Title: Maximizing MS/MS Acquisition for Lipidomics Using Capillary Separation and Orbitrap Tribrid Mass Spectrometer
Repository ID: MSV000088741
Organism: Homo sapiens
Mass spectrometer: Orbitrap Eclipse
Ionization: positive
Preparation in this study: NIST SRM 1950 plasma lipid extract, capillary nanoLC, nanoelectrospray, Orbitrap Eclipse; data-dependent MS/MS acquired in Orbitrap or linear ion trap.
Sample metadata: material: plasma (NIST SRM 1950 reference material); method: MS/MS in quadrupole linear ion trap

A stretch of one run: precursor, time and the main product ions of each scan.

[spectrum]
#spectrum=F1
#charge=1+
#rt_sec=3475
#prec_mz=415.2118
72.0530/2; 73.0220/43; 90.9800/46; 98.9350/3; 119.0210/53
197.7810/3; 202.0100/3; 220.1190/4; 254.1190/5; 254.8110/2
301.0400/2; 326.8711/3; 331.7310/3; 344.9760/100; 351.7350/4
355.0840/2; 397.2680/4; 399.0521/6

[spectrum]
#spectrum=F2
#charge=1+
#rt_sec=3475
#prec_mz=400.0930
54.9340/27; 57.0070/23; 71.0841/24; 85.9790/25; 101.0651/20
110.9360/30; 125.0641/16; 129.0060/30; 199.0990/46; 200.0870/26
213.0661/19; 215.0880/30; 241.0510/21; 255.0711/14; 258.9890/100
276.9350/14; 354.0700/21; 372.1571/17

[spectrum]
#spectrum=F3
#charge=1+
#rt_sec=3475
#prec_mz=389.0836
72.0441/26; 72.9870/32; 110.9471/53; 129.0050/100; 147.1190/75
149.0210/44; 173.9641/38; 175.8111/26; 223.0971/29; 225.1971/39
227.1110/69; 229.1710/32; 269.0850/81; 284.9311/31; 285.9600/62
316.8560/26; 329.0790/71; 355.9920/54

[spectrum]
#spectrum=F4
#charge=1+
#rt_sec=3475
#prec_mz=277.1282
57.0280/35; 99.0161/10; 109.1210/12; 123.0850/8; 132.9660/14
157.0390/35; 159.0010/24; 163.0721/8; 171.1091/10; 173.0360/7
176.9721/14; 179.0581/14; 183.2370/11; 193.1260/11; 216.9870/9
221.1510/18; 235.0831/100; 259.0120/8

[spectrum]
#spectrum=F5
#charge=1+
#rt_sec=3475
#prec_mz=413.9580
72.0130/27; 88.0790/26; 101.9990/38; 135.0060/42; 170.9261/42
210.0281/40; 224.1581/40; 254.0150/100; 271.0660/28; 296.9280/27
301.1861/25; 309.1440/24; 315.0291/23; 342.3091/25; 367.9380/84
368.2770/26; 372.1360/35; 396.1780/33

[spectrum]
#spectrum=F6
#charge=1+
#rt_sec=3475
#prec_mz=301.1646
70.9681/14; 95.0461/19; 99.0061/37; 113.0830/14; 125.9571/21
158.8570/12; 173.1730/15; 185.0901/13; 210.8250/12; 214.9850/25
215.9700/24; 229.0401/11; 241.9540/100; 254.8210/20; 255.1340/27
260.0141/22; 283.0870/24; 284.8450/12

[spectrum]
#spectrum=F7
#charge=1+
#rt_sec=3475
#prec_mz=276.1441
85.0581/10; 99.0830/100; 100.0061/12; 123.1471/12; 132.9541/7
143.1651/7; 154.8580/16; 163.9930/7; 175.1220/8; 187.1971/7
195.2121/9; 197.8471/7; 201.0300/7; 204.0470/40; 206.0661/8
217.2481/9; 220.0711/10; 222.0651/30

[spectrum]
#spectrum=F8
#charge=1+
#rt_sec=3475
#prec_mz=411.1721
82.9570/8; 113.0110/6; 210.0991/14; 211.9041/5; 230.0250/17
231.0270/50; 252.0031/6; 271.9740/11; 273.0421/37; 293.1171/6
303.1880/12; 313.8321/5; 326.9970/100; 327.3170/28; 348.2650/8
350.7171/6; 369.1520/65; 375.3200/8

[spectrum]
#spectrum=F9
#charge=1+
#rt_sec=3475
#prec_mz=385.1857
90.9901/25; 160.9190/21; 162.9111/24; 167.0740/17; 216.9890/19
218.9140/80; 220.9710/15; 222.0480/30; 225.0670/76; 226.0310/100
226.8391/14; 227.9890/16; 239.0800/26; 240.1340/41; 245.0560/95
262.9180/67; 296.0790/19; 299.9230/15

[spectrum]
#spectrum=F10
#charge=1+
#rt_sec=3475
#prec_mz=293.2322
57.0260/14; 58.9350/11; 68.9710/4; 101.0651/100; 122.9790/11
137.1061/3; 148.9190/11; 159.0320/4; 172.8511/5; 191.0780/5
202.1170/4; 209.1491/5; 219.1570/3; 237.0310/7; 247.3071/4
257.2020/3; 264.8031/3; 275.2391/4

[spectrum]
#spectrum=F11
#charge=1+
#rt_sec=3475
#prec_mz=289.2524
56.9730/100; 59.0080/33; 68.9711/18; 71.0431/14; 98.9161/16
107.1260/19; 121.0170/50; 123.1241/20; 149.0170/11; 151.0600/13
157.0690/10; 162.8871/15; 179.0520/17; 197.1360/23; 218.1850/10
236.8791/11; 244.9710/11; 273.0561/22

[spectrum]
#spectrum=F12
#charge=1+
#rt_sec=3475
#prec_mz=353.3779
56.9230/74; 68.8860/25; 70.9381/64; 82.9390/27; 97.1310/21
98.9640/100; 100.0950/73; 108.9130/15; 111.0821/50; 135.9100/19
151.1100/19; 167.2180/15; 173.0290/25; 230.0130/44; 265.1100/30
282.9720/18; 323.2950/18; 335.1250/38
